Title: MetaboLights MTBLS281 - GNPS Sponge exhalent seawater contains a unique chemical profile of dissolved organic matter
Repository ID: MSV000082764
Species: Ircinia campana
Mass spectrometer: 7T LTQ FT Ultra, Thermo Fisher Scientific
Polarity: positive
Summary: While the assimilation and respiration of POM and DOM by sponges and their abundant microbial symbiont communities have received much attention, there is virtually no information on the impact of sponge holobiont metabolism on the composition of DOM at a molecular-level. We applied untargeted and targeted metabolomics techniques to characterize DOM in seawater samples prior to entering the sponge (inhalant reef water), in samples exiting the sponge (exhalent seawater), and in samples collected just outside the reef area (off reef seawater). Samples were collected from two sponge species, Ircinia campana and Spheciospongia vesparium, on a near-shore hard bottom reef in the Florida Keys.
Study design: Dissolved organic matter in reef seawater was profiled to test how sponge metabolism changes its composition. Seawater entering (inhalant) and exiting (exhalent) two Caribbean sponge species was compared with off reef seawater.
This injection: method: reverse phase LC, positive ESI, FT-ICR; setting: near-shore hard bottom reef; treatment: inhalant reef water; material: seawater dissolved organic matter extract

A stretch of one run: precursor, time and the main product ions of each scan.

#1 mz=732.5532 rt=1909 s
{"peaks": [[404.172, 27], [488.347, 19], [508.215, 23], [519.898, 22], [573.052, 20], [580.560, 24], [657.297, 19], [664.898, 33], [676.092, 49], [687.071, 69], [689.583, 67], [697.531, 22], [715.568, 100], [716.337, 29]]}

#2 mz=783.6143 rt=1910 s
{"peaks": [[375.359, 22], [402.153, 20], [408.301, 19], [475.029, 15], [595.519, 15], [667.397, 15], [668.243, 19], [698.414, 19], [714.967, 30], [721.405, 17], [723.368, 17], [726.450, 23], [739.403, 17], [765.357, 100]]}

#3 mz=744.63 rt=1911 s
{"peaks": [[375.176, 14], [461.185, 23], [506.357, 15], [529.660, 16], [607.684, 17], [636.291, 19], [684.334, 17], [686.672, 16], [687.237, 15], [701.266, 18], [708.416, 20], [717.747, 29], [726.334, 100], [727.263, 17]]}

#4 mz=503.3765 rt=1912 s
{"peaks": [[193.035, 13], [207.068, 12], [345.252, 13], [435.050, 27], [441.330, 13], [445.039, 13], [456.946, 19], [459.236, 30], [459.919, 15], [475.102, 28], [485.158, 72], [486.278, 47], [487.249, 100], [503.380, 23]]}

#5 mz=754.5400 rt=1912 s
{"peaks": [[375.412, 6], [397.033, 9], [459.058, 8], [498.035, 6], [551.166, 7], [571.562, 11], [608.310, 15], [617.844, 8], [669.323, 6], [695.319, 100], [696.075, 7], [707.815, 8], [735.912, 8], [736.664, 26]]}

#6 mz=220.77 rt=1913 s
{"peaks": [[161.051, 15], [162.090, 18], [164.109, 12], [174.103, 12], [175.035, 12], [176.072, 17], [176.968, 23], [178.073, 35], [179.037, 33], [192.165, 25], [193.058, 19], [202.097, 68], [203.070, 100], [204.107, 51]]}

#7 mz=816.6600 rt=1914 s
{"peaks": [[336.941, 20], [410.168, 15], [544.923, 11], [619.404, 12], [634.255, 11], [680.120, 17], [726.600, 13], [746.920, 11], [748.345, 12], [758.242, 100], [770.133, 17], [772.413, 17], [773.127, 16], [774.527, 42]]}

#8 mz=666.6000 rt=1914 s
{"peaks": [[378.930, 58], [417.302, 43], [456.436, 47], [478.311, 45], [506.507, 73], [525.306, 45], [550.689, 74], [602.489, 72], [620.096, 49], [622.082, 73], [629.812, 40], [631.599, 40], [648.129, 100], [649.263, 94]]}

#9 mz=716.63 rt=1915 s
{"peaks": [[373.281, 45], [391.364, 29], [508.070, 26], [538.987, 30], [542.451, 23], [575.284, 100], [580.766, 39], [647.915, 37], [673.257, 34], [681.046, 46], [687.889, 34], [688.615, 23], [698.465, 76], [699.347, 38]]}

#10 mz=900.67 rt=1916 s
{"peaks": [[381.922, 30], [397.080, 26], [415.267, 23], [507.218, 28], [563.923, 20], [604.850, 27], [631.816, 30], [754.700, 36], [771.257, 22], [775.374, 19], [784.413, 100], [831.757, 21], [873.216, 80], [882.414, 37]]}

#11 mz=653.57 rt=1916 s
{"peaks": [[259.203, 48], [319.055, 47], [399.180, 36], [524.703, 32], [585.136, 100], [593.153, 40], [595.377, 39], [606.961, 43], [608.008, 31], [609.104, 41], [617.367, 31], [625.288, 31], [635.196, 72], [636.282, 95]]}

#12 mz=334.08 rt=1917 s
{"peaks": [[260.202, 8], [272.257, 12], [274.209, 14], [275.104, 11], [288.271, 30], [289.153, 17], [290.226, 13], [292.118, 9], [304.260, 11], [305.093, 11], [306.148, 38], [315.174, 31], [316.152, 100], [317.114, 23]]}

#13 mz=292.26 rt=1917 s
{"peaks": [[219.081, 100], [232.041, 4], [264.240, 5], [274.125, 18], [275.193, 9]]}

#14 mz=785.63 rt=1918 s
{"peaks": [[378.020, 40], [384.141, 51], [597.382, 43], [667.228, 37], [668.232, 63], [683.371, 72], [701.408, 48], [717.312, 55], [725.525, 54], [739.197, 42], [743.401, 100], [743.901, 40], [767.370, 45], [777.581, 44]]}

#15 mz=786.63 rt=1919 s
{"peaks": [[650.645, 51], [663.452, 59], [666.412, 56], [668.282, 80], [668.810, 37], [670.495, 65], [683.993, 43], [700.643, 40], [718.601, 70], [726.293, 43], [728.257, 89], [740.450, 53], [744.521, 57], [786.619, 100]]}

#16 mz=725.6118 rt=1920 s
{"peaks": [[374.366, 37], [420.813, 33], [431.051, 100], [431.719, 52], [432.282, 47], [445.323, 53], [449.513, 50], [531.883, 19], [590.946, 21], [630.652, 23], [667.124, 24], [681.796, 19], [694.332, 20], [708.108, 32]]}

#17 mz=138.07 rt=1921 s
{"peaks": [[53.944, 5], [55.962, 17], [82.070, 16], [94.911, 17], [96.864, 100], [98.031, 7], [109.056, 8], [109.944, 82], [110.985, 46], [121.011, 35], [123.054, 12]]}

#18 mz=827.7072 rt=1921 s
{"peaks": [[375.150, 13], [428.074, 9], [455.364, 9], [487.524, 10], [551.272, 9], [559.217, 9], [571.499, 33], [573.542, 22], [595.075, 11], [646.313, 10], [783.312, 9], [788.771, 10], [798.252, 15], [827.719, 100]]}

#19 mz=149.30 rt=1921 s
{"peaks": [[104.888, 8], [106.050, 13], [106.863, 34], [107.921, 100], [108.874, 8], [120.928, 46], [122.008, 25], [131.899, 16], [132.989, 10], [139.960, 4], [140.836, 6], [146.926, 13]]}

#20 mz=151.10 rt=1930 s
{"peaks": [[94.920, 24], [105.136, 6], [106.918, 24], [107.990, 8], [108.935, 91], [110.040, 100], [110.955, 69], [121.051, 21], [123.041, 55], [123.983, 6], [132.946, 39], [134.000, 21]]}

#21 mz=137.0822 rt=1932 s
{"peaks": [[94.920, 100], [95.869, 4], [109.902, 13], [119.913, 16]]}

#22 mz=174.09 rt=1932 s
{"peaks": [[131.918, 4], [132.959, 100], [146.159, 5], [147.107, 15], [159.061, 10]]}

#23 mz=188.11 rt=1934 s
{"peaks": [[145.965, 9], [147.005, 100], [147.967, 14], [152.071, 5], [161.137, 7], [161.957, 8], [171.073, 5], [172.967, 6]]}

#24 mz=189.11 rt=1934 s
{"peaks": [[106.988, 8], [116.926, 13], [118.928, 10], [121.083, 9], [133.067, 10], [135.035, 11], [143.083, 6], [145.069, 10], [146.941, 43], [148.021, 100], [148.972, 8], [157.143, 7], [160.946, 33], [171.988, 6]]}

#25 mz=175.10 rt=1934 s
{"peaks": [[107.008, 9], [119.017, 13], [133.047, 26], [134.076, 100], [146.995, 13], [148.106, 45], [157.105, 6], [158.101, 14]]}

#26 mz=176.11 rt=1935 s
{"peaks": [[81.907, 100], [94.970, 4], [108.076, 4], [133.868, 18], [134.958, 51], [135.913, 6], [148.147, 8], [149.027, 10], [159.152, 4], [161.067, 20]]}

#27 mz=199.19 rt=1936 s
{"peaks": [[68.975, 29], [80.954, 32], [83.087, 61], [85.925, 28], [97.950, 37], [115.022, 44], [122.017, 28], [125.115, 40], [127.971, 27], [130.985, 28], [158.051, 30], [159.196, 47], [171.159, 78], [180.894, 100]]}

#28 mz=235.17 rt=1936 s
{"peaks": [[175.060, 5], [179.099, 100], [189.080, 4], [191.171, 5], [193.052, 6], [207.149, 4], [217.073, 11]]}

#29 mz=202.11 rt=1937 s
{"peaks": [[160.991, 100], [161.982, 5], [174.126, 5], [175.060, 10]]}

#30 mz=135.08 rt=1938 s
{"peaks": [[93.007, 11], [93.927, 71], [106.974, 22], [107.980, 31], [119.062, 8], [119.903, 100]]}

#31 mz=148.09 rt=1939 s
{"peaks": [[94.035, 8], [106.984, 100], [119.907, 6], [121.068, 35], [129.944, 6], [131.082, 17]]}

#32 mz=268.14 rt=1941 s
{"peaks": [[212.057, 100], [250.114, 4], [252.050, 12]]}

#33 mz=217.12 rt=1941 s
{"peaks": [[132.979, 15], [134.134, 8], [144.998, 9], [161.030, 20], [171.122, 24], [173.182, 11], [175.021, 100], [176.088, 76], [176.929, 13], [189.146, 41], [190.199, 35], [199.177, 28], [200.151, 21], [202.110, 20]]}

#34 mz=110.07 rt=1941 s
{"peaks": [[55.954, 5], [67.017, 25], [67.984, 43], [82.074, 48], [82.889, 100], [92.964, 4]]}

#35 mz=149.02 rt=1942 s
{"peaks": [[67.017, 14], [93.054, 33], [95.902, 11], [107.013, 57], [107.970, 93], [120.975, 100], [122.035, 94], [131.064, 5], [132.172, 13], [132.867, 23], [134.120, 14]]}

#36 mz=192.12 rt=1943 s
{"peaks": [[109.991, 100], [122.884, 4], [133.126, 6], [149.045, 8], [150.016, 16], [150.988, 17], [151.810, 9], [164.020, 10], [165.110, 11], [174.043, 5], [174.974, 17]]}

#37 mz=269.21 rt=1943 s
{"peaks": [[83.012, 11], [129.136, 9], [163.137, 9], [167.032, 30], [205.025, 18], [212.069, 27], [212.999, 100], [222.926, 13], [225.977, 19], [227.937, 16], [241.192, 17], [242.121, 12], [251.031, 9], [253.245, 26]]}

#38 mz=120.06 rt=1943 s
{"peaks": [[53.914, 62], [67.936, 41], [78.938, 31], [93.059, 100], [94.000, 10]]}

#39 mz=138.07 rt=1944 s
{"peaks": [[82.003, 5], [94.057, 7], [94.903, 26], [95.922, 100], [96.919, 17], [110.099, 21], [110.896, 22], [121.062, 19]]}

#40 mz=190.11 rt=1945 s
{"peaks": [[104.996, 6], [134.093, 7], [135.951, 9], [144.908, 5], [146.920, 9], [147.998, 31], [148.963, 100], [149.983, 37], [161.966, 15], [163.116, 51], [172.188, 7], [173.132, 62], [174.013, 6]]}

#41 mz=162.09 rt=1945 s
{"peaks": [[68.992, 5], [108.013, 11], [119.974, 53], [120.957, 100], [122.030, 28], [133.091, 38], [133.986, 16], [135.000, 52], [144.175, 10], [144.930, 29], [147.046, 23]]}

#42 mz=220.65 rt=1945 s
{"peaks": [[135.051, 18], [137.007, 21], [137.946, 18], [160.142, 25], [161.132, 19], [165.054, 36], [175.081, 31], [177.127, 39], [178.096, 55], [179.035, 35], [180.212, 34], [192.121, 46], [193.150, 100], [203.144, 65]]}

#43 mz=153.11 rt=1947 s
{"peaks": [[71.953, 6], [95.993, 6], [98.036, 7], [98.910, 13], [107.064, 7], [109.846, 68], [110.959, 90], [111.961, 100], [123.964, 17], [124.992, 29], [126.035, 39], [135.050, 59], [136.022, 60], [137.949, 10]]}

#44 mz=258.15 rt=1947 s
{"peaks": [[146.062, 30], [149.966, 21], [176.085, 58], [177.090, 21], [202.075, 90], [213.040, 18], [215.093, 24], [216.184, 61], [217.181, 100], [218.190, 59], [229.092, 32], [229.944, 42], [240.032, 21], [241.240, 40]]}

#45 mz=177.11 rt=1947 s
{"peaks": [[82.011, 30], [82.900, 18], [94.971, 16], [109.977, 19], [121.034, 28], [133.092, 12], [133.991, 13], [134.950, 66], [136.048, 78], [136.957, 19], [149.032, 100], [150.117, 21], [159.007, 21], [160.101, 35]]}

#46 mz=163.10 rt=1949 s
{"peaks": [[80.897, 1], [93.057, 1], [106.990, 3], [110.010, 3], [121.028, 9], [122.033, 15], [134.981, 15], [136.030, 18], [145.004, 6], [146.027, 5], [147.904, 1], [163.101, 100]]}

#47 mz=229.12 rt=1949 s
{"peaks": [[140.039, 13], [141.155, 12], [173.094, 37], [174.099, 14], [175.063, 16], [183.151, 36], [185.227, 13], [186.159, 11], [187.062, 36], [187.971, 100], [201.014, 57], [202.127, 88], [210.929, 48], [212.166, 31]]}

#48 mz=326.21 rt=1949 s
{"peaks": [[163.114, 9], [213.245, 9], [217.244, 13], [268.190, 15], [269.147, 50], [270.078, 100], [271.310, 9], [280.239, 12], [283.233, 20], [284.259, 23], [285.205, 16], [298.993, 9], [308.203, 24], [309.154, 12]]}

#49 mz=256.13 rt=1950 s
{"peaks": [[149.117, 23], [156.003, 18], [162.015, 38], [187.103, 24], [198.187, 24], [215.048, 67], [216.211, 68], [228.088, 60], [229.242, 91], [230.952, 40], [237.119, 29], [238.229, 18], [239.149, 100], [241.239, 27]]}

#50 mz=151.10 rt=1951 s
{"peaks": [[83.034, 7], [95.016, 11], [107.123, 5], [109.066, 38], [109.972, 100], [111.012, 84], [122.017, 10], [123.005, 18], [123.992, 39], [132.857, 8], [133.938, 36], [135.960, 4]]}

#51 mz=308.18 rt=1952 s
{"peaks": [[180.105, 11], [186.064, 9], [245.302, 13], [252.183, 100], [262.163, 29], [265.036, 14], [266.159, 26], [266.907, 31], [273.213, 10], [274.239, 13], [280.121, 37], [281.049, 18], [290.019, 21], [290.859, 22]]}

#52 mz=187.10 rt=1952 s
{"peaks": [[68.949, 14], [92.872, 13], [118.975, 38], [131.129, 28], [144.036, 14], [145.019, 58], [145.988, 44], [147.037, 62], [150.992, 17], [158.983, 100], [159.968, 46], [169.083, 31], [170.048, 34], [171.993, 14]]}

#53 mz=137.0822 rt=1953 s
{"peaks": [[94.888, 100], [96.032, 4], [108.937, 5], [109.875, 16], [119.978, 16]]}

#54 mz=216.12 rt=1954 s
{"peaks": [[134.164, 36], [136.070, 26], [159.134, 27], [160.176, 31], [163.149, 38], [172.068, 36], [174.095, 27], [175.053, 100], [176.082, 37], [187.086, 28], [188.014, 32], [188.978, 81], [199.131, 50], [201.084, 39]]}

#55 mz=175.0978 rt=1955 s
{"peaks": [[83.044, 6], [107.008, 12], [119.061, 12], [131.117, 4], [133.017, 36], [133.931, 100], [135.103, 26], [147.073, 19], [148.146, 59], [157.107, 5], [158.127, 19], [160.060, 10]]}

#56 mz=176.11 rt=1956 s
{"peaks": [[81.920, 100], [96.007, 6], [108.038, 4], [119.872, 7], [133.988, 26], [134.942, 38], [136.072, 6], [147.177, 6], [148.156, 9], [149.109, 18], [159.153, 6], [161.191, 21]]}

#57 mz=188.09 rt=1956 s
{"peaks": [[109.964, 5], [120.038, 25], [122.143, 15], [126.033, 19], [134.974, 8], [146.068, 22], [147.024, 100], [147.986, 69], [158.001, 6], [160.129, 34], [160.994, 58], [170.164, 29], [171.145, 18], [172.954, 6]]}

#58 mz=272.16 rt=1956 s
{"peaks": [[111.926, 82], [190.989, 35], [197.953, 26], [202.213, 72], [212.044, 27], [216.921, 24], [229.233, 53], [230.028, 100], [231.051, 72], [236.156, 51], [244.184, 54], [245.051, 41], [254.195, 99], [255.128, 95]]}

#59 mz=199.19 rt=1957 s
{"peaks": [[79.001, 20], [84.055, 30], [108.005, 38], [110.959, 33], [112.059, 30], [124.033, 20], [127.023, 20], [129.086, 17], [140.004, 18], [156.884, 25], [164.164, 35], [171.204, 100], [181.167, 45], [182.159, 50]]}

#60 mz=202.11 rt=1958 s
{"peaks": [[109.055, 5], [120.125, 4], [134.020, 5], [159.991, 14], [160.977, 100], [162.150, 23], [173.159, 5], [174.154, 24], [184.009, 13], [185.119, 8], [187.052, 7], [202.110, 82]]}

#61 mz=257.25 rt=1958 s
{"peaks": [[102.884, 79], [117.102, 37], [149.026, 53], [157.090, 30], [160.209, 31], [187.177, 51], [213.188, 38], [215.050, 64], [216.014, 94], [229.065, 71], [230.111, 62], [231.217, 38], [239.099, 100], [240.023, 63]]}

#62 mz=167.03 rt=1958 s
{"peaks": [[111.078, 9], [121.057, 7], [125.098, 7], [126.166, 6], [139.070, 14], [148.943, 100], [150.064, 17]]}

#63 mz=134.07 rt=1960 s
{"peaks": [[92.913, 100], [106.037, 9], [106.927, 41], [116.966, 8], [118.995, 9]]}

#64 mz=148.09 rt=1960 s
{"peaks": [[107.006, 100], [121.017, 72], [129.950, 4], [130.875, 10], [133.025, 14]]}

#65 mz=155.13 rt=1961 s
{"peaks": [[71.899, 11], [95.014, 12], [96.045, 10], [96.956, 5], [100.128, 6], [108.987, 15], [109.995, 6], [112.099, 12], [113.041, 54], [113.987, 100], [126.076, 15], [127.053, 81], [137.054, 49], [138.032, 84]]}

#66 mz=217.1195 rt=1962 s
{"peaks": [[133.034, 33], [149.014, 24], [159.146, 31], [161.184, 16], [171.122, 22], [173.122, 15], [174.087, 15], [175.167, 78], [175.825, 34], [177.059, 18], [189.131, 100], [190.024, 47], [198.985, 28], [200.097, 64]]}

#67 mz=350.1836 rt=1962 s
{"peaks": [[110.145, 13], [202.239, 13], [241.017, 100], [242.222, 12], [281.039, 15], [282.006, 26], [304.147, 13], [306.044, 10], [308.177, 49], [309.099, 42], [321.244, 10], [330.800, 10], [332.220, 15], [335.108, 12]]}

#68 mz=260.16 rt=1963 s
{"peaks": [[109.949, 19], [111.962, 10], [151.015, 100], [177.031, 16], [201.095, 32], [202.211, 15], [214.120, 20], [217.031, 54], [218.076, 51], [219.164, 23], [232.161, 14], [242.122, 9], [243.161, 39], [243.970, 8]]}

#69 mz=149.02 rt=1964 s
{"peaks": [[81.034, 5], [93.028, 11], [106.021, 4], [106.913, 30], [108.042, 57], [109.075, 8], [114.980, 5], [120.111, 4], [120.897, 100], [122.109, 82], [130.870, 9], [132.035, 17], [133.035, 25], [133.836, 8]]}

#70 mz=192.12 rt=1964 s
{"peaks": [[59.908, 15], [109.968, 100], [124.082, 7], [133.009, 8], [135.104, 5], [135.870, 5], [148.997, 22], [150.091, 44], [151.109, 55], [162.983, 5], [164.030, 33], [164.990, 34], [173.912, 12], [175.021, 39]]}

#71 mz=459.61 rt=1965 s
{"peaks": [[178.120, 24], [271.241, 34], [279.321, 32], [306.972, 35], [311.254, 24], [348.029, 100], [372.026, 18], [376.244, 22], [380.246, 51], [404.203, 27], [431.199, 28], [432.428, 57], [442.363, 28], [443.220, 73]]}

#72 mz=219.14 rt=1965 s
{"peaks": [[110.152, 20], [135.053, 34], [151.179, 18], [173.107, 49], [175.005, 16], [176.067, 32], [177.126, 71], [178.037, 29], [190.084, 17], [191.192, 68], [192.187, 20], [202.122, 40], [204.119, 15], [219.136, 100]]}

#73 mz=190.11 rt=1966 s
{"peaks": [[111.006, 16], [121.995, 12], [129.998, 10], [134.038, 14], [147.161, 12], [148.031, 35], [149.000, 89], [149.941, 41], [162.116, 46], [163.005, 100], [172.184, 19], [173.056, 81], [175.023, 7], [190.110, 71]]}

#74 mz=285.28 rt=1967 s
{"peaks": [[152.156, 16], [171.200, 20], [187.194, 19], [201.228, 36], [204.143, 17], [226.244, 22], [229.254, 18], [239.157, 16], [243.133, 71], [244.253, 22], [257.052, 16], [258.005, 18], [267.233, 100], [270.120, 17]]}

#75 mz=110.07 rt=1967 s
{"peaks": [[66.883, 4], [82.073, 49], [82.903, 100], [94.860, 13]]}

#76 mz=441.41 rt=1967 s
{"peaks": [[204.135, 31], [243.091, 42], [275.137, 31], [279.080, 37], [330.260, 36], [335.298, 47], [357.127, 30], [359.319, 77], [385.953, 46], [399.267, 27], [400.419, 62], [413.402, 26], [415.139, 100], [424.225, 44]]}

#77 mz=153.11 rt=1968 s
{"peaks": [[71.970, 5], [82.038, 6], [85.072, 7], [96.867, 16], [97.878, 5], [107.080, 9], [109.887, 22], [110.949, 62], [112.120, 100], [124.082, 9], [125.026, 21], [126.113, 48], [135.088, 50], [136.129, 23]]}

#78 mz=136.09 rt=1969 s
{"peaks": [[82.941, 9], [93.955, 8], [94.975, 100], [95.905, 17], [106.977, 5], [108.051, 31], [109.039, 31], [109.979, 8], [118.933, 13], [121.034, 24]]}

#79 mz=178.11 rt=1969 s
{"peaks": [[110.149, 10], [134.964, 14], [135.862, 54], [137.036, 100], [138.009, 12], [148.912, 7], [149.984, 34], [150.968, 31], [160.078, 13], [161.017, 51], [163.038, 10]]}

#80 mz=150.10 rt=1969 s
{"peaks": [[83.892, 11], [93.992, 18], [94.888, 17], [107.011, 21], [108.098, 24], [108.883, 93], [110.105, 100], [121.925, 57], [123.023, 63], [124.012, 8], [131.963, 26], [133.099, 34], [133.910, 14], [135.067, 25]]}

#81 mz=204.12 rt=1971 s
{"peaks": [[122.024, 18], [123.164, 14], [135.910, 28], [146.158, 14], [148.063, 37], [149.087, 33], [151.159, 15], [161.030, 21], [163.190, 65], [164.143, 42], [176.099, 100], [177.172, 62], [186.039, 21], [187.026, 39]]}

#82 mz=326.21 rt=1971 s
{"peaks": [[269.150, 14], [270.140, 100], [298.190, 5]]}

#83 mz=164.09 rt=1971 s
{"peaks": [[82.049, 15], [94.078, 9], [95.965, 13], [119.964, 18], [121.044, 28], [121.894, 50], [122.998, 84], [123.974, 10], [136.019, 100], [137.170, 29], [146.087, 23], [147.050, 22], [149.124, 4]]}

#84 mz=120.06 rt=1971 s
{"peaks": [[68.015, 7], [78.976, 26], [92.084, 4], [92.876, 59], [104.949, 9], [120.060, 100]]}

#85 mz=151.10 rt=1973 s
{"peaks": [[68.903, 6], [94.979, 9], [107.130, 5], [108.964, 44], [109.923, 100], [110.924, 96], [122.972, 16], [123.895, 51], [133.043, 10], [134.058, 25], [136.052, 5]]}

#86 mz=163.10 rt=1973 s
{"peaks": [[80.978, 26], [95.013, 30], [107.099, 24], [109.005, 17], [110.039, 19], [120.102, 19], [121.017, 51], [122.008, 100], [123.112, 48], [134.950, 71], [136.102, 99], [145.094, 40], [145.905, 30], [147.849, 14]]}

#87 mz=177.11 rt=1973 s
{"peaks": [[81.961, 31], [94.869, 27], [110.023, 19], [111.109, 24], [119.123, 23], [134.131, 41], [134.981, 61], [136.096, 100], [137.025, 68], [149.021, 68], [150.075, 38], [158.924, 44], [160.077, 55], [162.077, 49]]}

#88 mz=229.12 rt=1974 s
{"peaks": [[145.954, 22], [146.904, 37], [156.992, 34], [161.048, 35], [172.980, 39], [187.069, 55], [188.017, 100], [189.157, 71], [200.085, 21], [200.888, 52], [202.144, 80], [210.943, 55], [212.005, 28], [214.188, 25]]}

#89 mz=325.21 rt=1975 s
{"peaks": [[268.070, 23], [269.094, 100]]}

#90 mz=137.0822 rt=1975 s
{"peaks": [[94.936, 100], [95.881, 5], [108.998, 7], [109.986, 20], [119.972, 17]]}

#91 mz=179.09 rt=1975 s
{"peaks": [[122.983, 9], [133.012, 6], [136.019, 5], [136.999, 100], [137.979, 18], [151.065, 15], [151.952, 5], [160.927, 17], [162.122, 7]]}
